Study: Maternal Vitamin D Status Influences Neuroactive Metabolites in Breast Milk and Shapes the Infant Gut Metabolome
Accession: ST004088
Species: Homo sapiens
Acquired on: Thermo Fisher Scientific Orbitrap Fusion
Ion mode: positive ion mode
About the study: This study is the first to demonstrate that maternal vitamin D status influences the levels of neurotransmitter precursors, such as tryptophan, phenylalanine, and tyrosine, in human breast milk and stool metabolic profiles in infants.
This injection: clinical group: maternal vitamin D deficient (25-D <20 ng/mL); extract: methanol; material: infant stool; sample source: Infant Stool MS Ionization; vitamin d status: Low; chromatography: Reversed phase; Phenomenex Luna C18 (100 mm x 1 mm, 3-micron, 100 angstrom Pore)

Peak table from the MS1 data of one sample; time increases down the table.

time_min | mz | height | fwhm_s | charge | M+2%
29.82 | 341.3050 | 9.9e4 | 11 | - | -
29.82 | 515.3916 | 9.5e4 | 11 | 1 | -
29.82 | 604.4855 | 4.7e4 | 5 | 1 | -
29.82 | 359.3156 | 4.6e4 | 12 | - | -
29.82 | 141.9833 | 4.6e4 | 12 | - | -
29.82 | 531.4078 | 3.8e4 | 13 | 1 | -
29.82 | 434.3011 | 3.4e4 | 5 | - | -
29.82 | 409.2715 | 3.2e4 | 16 | 1 | -
29.82 | 472.3689 | 2.7e4 | 10 | 1 | -
29.82 | 343.3207 | 2.6e4 | 12 | 1 | -
29.82 | 466.4100 | 2.4e4 | 6 | 1 | -
29.82 | 365.3026 | 2.4e4 | 9 | 1 | -
29.82 | 202.1802 | 2.3e4 | 19 | - | -
29.82 | 340.3574 | 2.1e4 | 10 | - | -
29.82 | 449.3836 | 2.0e4 | 6 | - | -
29.82 | 550.6281 | 2.0e4 | 5 | 1 | -
29.83 | 160.0968 | 1.7e4 | 5 | - | -
29.85 | 146.9803 | 8.8e4 | 8 | - | -
29.85 | 471.3655 | 8.2e4 | 10 | - | -
29.85 | 247.1666 | 7.4e4 | 16 | - | -
29.85 | 427.3393 | 5.4e4 | 7 | 1 | -
29.85 | 642.4804 | 3.0e4 | 16 | 1 | -
29.85 | 438.4668 | 2.7e4 | 5 | - | -
29.85 | 383.3309 | 2.7e4 | 12 | - | -
29.85 | 621.4331 | 2.3e4 | 11 | - | -
29.85 | 636.5227 | 2.0e4 | 13 | - | -
29.85 | 405.3574 | 1.9e4 | 7 | - | -
29.85 | 605.4260 | 1.6e4 | 2 | - | -
29.85 | 422.3840 | 1.6e4 | 11 | - | -
29.85 | 573.4543 | 1.5e4 | 7 | - | -
29.91 | 434.3010 | 2.3e4 | 2 | - | -
29.96 | 100.5100 | 2.5e4 | 5 | - | -
29.96 | 311.3138 | 2.4e4 | 12 | - | -
29.97 | 146.9803 | 9.5e4 | 4 | - | -
29.97 | 147.9311 | 5.6e4 | 7 | - | -
29.97 | 202.1802 | 2.5e4 | 26 | - | -
29.97 | 434.3012 | 1.9e4 | 4 | - | -
29.97 | 383.3132 | 3.2e4 | 10 | 1 | -
29.98 | 310.3104 | 1.1e5 | 11 | - | -
30.00 | 139.9879 | 9.7e4 | 4 | - | -
30.02 | 146.9803 | 8.6e4 | 2 | - | -
30.02 | 132.1020 | 1.8e4 | 2 | - | -
30.06 | 147.9311 | 5.6e4 | 26 | - | -
30.08 | 305.1571 | 4.7e4 | 20 | 1 | -
30.08 | 349.1833 | 3.4e4 | 18 | 1 | -
30.08 | 550.6284 | 1.8e4 | 5 | - | -
30.08 | 146.9803 | 9.9e4 | 4 | - | -
30.11 | 112.0180 | 8.4e4 | 7 | - | -
30.15 | 146.9803 | 1.0e5 | 5 | - | -
30.17 | 217.1047 | 5.5e4 | 36 | - | -
30.17 | 639.5556 | 2.3e4 | 13 | - | -
30.18 | 112.0180 | 4.9e4 | 3 | - | -
30.20 | 141.9833 | 6.7e4 | 20 | - | -
30.20 | 621.4331 | 3.4e4 | 6 | 1 | -
30.20 | 339.3451 | 1.9e4 | 6 | - | -
30.20 | 129.0546 | 1.5e4 | 13 | - | -
30.21 | 603.4923 | 7.3e4 | 7 | - | -
30.21 | 325.3101 | 2.5e4 | 8 | 1 | -
30.21 | 379.2385 | 1.8e4 | 5 | - | -
30.21 | 641.5712 | 1.7e4 | 3 | 1 | -
30.22 | 139.9879 | 1.2e5 | 6 | - | -
30.30 | 112.0180 | 1.0e5 | 5 | - | -
30.30 | 249.1480 | 5.3e4 | 4 | 2 | -
30.30 | 138.0174 | 2.2e4 | 24 | - | -
30.31 | 146.9803 | 1.1e5 | 5 | - | -
30.31 | 100.5100 | 4.4e4 | 4 | - | -
30.31 | 250.1456 | 1.7e4 | 4 | 2 | -
30.34 | 203.0811 | 6.8e4 | 242 | - | -
30.36 | 139.9879 | 1.3e5 | 4 | - | -
30.39 | 112.0180 | 7.6e4 | 5 | - | -
30.40 | 139.9879 | 1.1e5 | 3 | - | -
30.43 | 111.5220 | 2.7e4 | 5 | - | -
30.43 | 138.0174 | 2.3e4 | 48 | - | -
30.45 | 336.3261 | 2.6e4 | 9 | - | -
30.45 | 416.3734 | 1.9e4 | 7 | - | -
30.46 | 139.9879 | 1.3e5 | 3 | - | -
30.48 | 112.0180 | 9.2e4 | 6 | - | -
30.48 | 144.0655 | 2.6e4 | 2 | - | -
30.56 | 603.4823 | 1.0e5 | 6 | - | -
30.56 | 141.9833 | 8.3e4 | 8 | 1 | -
30.56 | 338.3418 | 8.2e4 | 11 | - | -
30.56 | 641.4780 | 2.2e4 | 9 | 1 | -
30.56 | 639.5556 | 1.9e4 | 9 | - | -
30.56 | 543.9833 | 1.8e4 | 6 | - | -
30.56 | 641.5708 | 1.6e4 | 5 | - | -
30.56 | 438.4668 | 1.5e4 | 3 | - | -
30.57 | 173.0785 | 2.9e4 | 20 | - | -
30.59 | 146.9803 | 1.2e5 | 8 | - | -
30.59 | 112.0180 | 1.1e5 | 5 | - | -
30.59 | 162.0761 | 9.6e4 | 13 | - | -
30.59 | 604.4855 | 4.8e4 | 11 | - | -
30.59 | 121.9662 | 4.2e4 | 24 | - | -
30.59 | 547.4389 | 3.6e4 | 5 | 1 | -
30.59 | 207.1241 | 3.5e4 | 25 | - | -
30.59 | 367.3360 | 3.0e4 | 3 | - | -
30.59 | 111.5220 | 2.6e4 | 4 | - | -
30.59 | 186.2217 | 2.4e4 | 17 | - | -
30.59 | 166.0975 | 2.0e4 | 28 | - | -
30.59 | 130.1591 | 1.8e4 | 14 | - | -
30.59 | 573.4542 | 1.8e4 | 2 | - | -
